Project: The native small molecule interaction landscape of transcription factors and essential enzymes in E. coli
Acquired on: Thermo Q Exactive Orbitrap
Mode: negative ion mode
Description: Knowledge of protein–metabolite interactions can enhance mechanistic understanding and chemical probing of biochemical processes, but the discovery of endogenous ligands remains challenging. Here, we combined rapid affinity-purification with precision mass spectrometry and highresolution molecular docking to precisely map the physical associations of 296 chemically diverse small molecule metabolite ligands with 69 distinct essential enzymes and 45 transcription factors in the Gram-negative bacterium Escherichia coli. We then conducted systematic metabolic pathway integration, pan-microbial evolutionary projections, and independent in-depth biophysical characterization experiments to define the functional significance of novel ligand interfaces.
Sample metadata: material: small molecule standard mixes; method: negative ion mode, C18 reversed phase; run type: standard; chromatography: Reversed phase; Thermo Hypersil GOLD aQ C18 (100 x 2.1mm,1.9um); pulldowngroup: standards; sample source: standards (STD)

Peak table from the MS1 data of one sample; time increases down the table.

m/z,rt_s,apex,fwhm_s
475.239,399,4.7e4,20
333.192,399,4.1e4,8
371.171,399,4.0e4,10
479.249,399,3.7e4,7
343.978,400,7.0e4,62
538.847,400,4.9e4,4
330.893,400,4.3e4,13
522.265,400,4.2e4,14
665.201,401,9.7e4,72
415.321,401,7.8e4,8
537.223,401,6.3e4,51
420.922,401,4.4e4,15
603.232,401,4.3e4,8
173.044,401,3.8e4,9
217.107,402,4.2e4,9
527.201,402,4.1e4,8
298.027,403,6.1e4,64
254.941,403,4.2e4,6
343.176,403,3.6e4,9
453.866,403,3.4e4,8
167.018,404,5.4e4,72
320.924,404,4.0e4,8
544.286,404,3.8e4,15
435.260,405,6.1e4,31
570.821,405,5.1e4,87
380.897,405,4.9e4,6
227.165,405,4.6e4,22
523.329,405,4.3e4,5
809.585,405,4.2e4,6
227.128,405,3.8e4,9
551.467,406,1.2e5,20
345.283,407,1.3e5,33
298.942,407,9.2e4,55
423.260,407,8.7e4,37
511.257,407,6.6e4,41
309.174,407,5.7e4,57
326.314,407,4.9e4,9
283.155,407,4.8e4,19
390.935,407,4.7e4,9
311.222,407,4.3e4,12
523.472,408,8.4e4,28
485.271,408,4.4e4,6
295.264,409,1.1e5,19
306.085,409,4.6e4,8
443.242,410,9.3e4,39
591.201,410,8.8e4,38
358.922,410,6.2e4,88
567.463,410,6.0e4,12
369.301,411,1.1e5,27
205.033,411,5.9e4,135
451.415,411,5.7e4,9
225.989,411,4.8e4,65
392.927,411,4.8e4,9
391.288,413,1.2e5,38
467.447,413,5.7e4,7
453.214,414,1.0e5,16
371.247,414,5.3e4,6
449.293,415,7.0e4,51
499.286,415,5.9e4,15
458.882,415,5.2e4,8
539.468,416,1.1e5,21
385.226,416,1.1e5,23
493.267,416,7.5e4,55
527.201,416,7.4e4,12
356.911,416,5.2e4,14
343.176,416,4.4e4,10
358.990,417,1.3e5,69
393.267,417,8.2e4,15
521.457,417,7.8e4,26
477.219,417,6.9e4,13
501.208,417,6.4e4,14
449.224,417,6.2e4,5
240.004,417,5.5e4,11
373.006,417,4.5e4,16
444.261,418,1.2e5,40
467.231,418,1.2e5,32
286.952,418,9.5e4,92
999.862,418,9.3e4,12
469.283,418,7.7e4,39
487.191,418,5.9e4,18
344.906,418,4.8e4,14
341.233,418,4.7e4,7
599.528,419,1.1e5,57
399.329,419,4.7e4,12
407.293,419,4.5e4,7
357.994,420,7.0e4,42
442.903,420,6.4e4,8
373.294,420,5.7e4,7
463.255,420,5.5e4,23
461.293,420,9.3e4,40
609.558,420,9.2e4,110
649.224,420,8.4e4,69
464.275,420,7.8e4,83
309.279,420,7.6e4,23
318.927,420,5.7e4,63
387.310,420,5.7e4,15
299.186,420,4.5e4,29
407.282,421,1.3e5,41
465.233,421,1.0e5,174
507.249,421,9.9e4,54
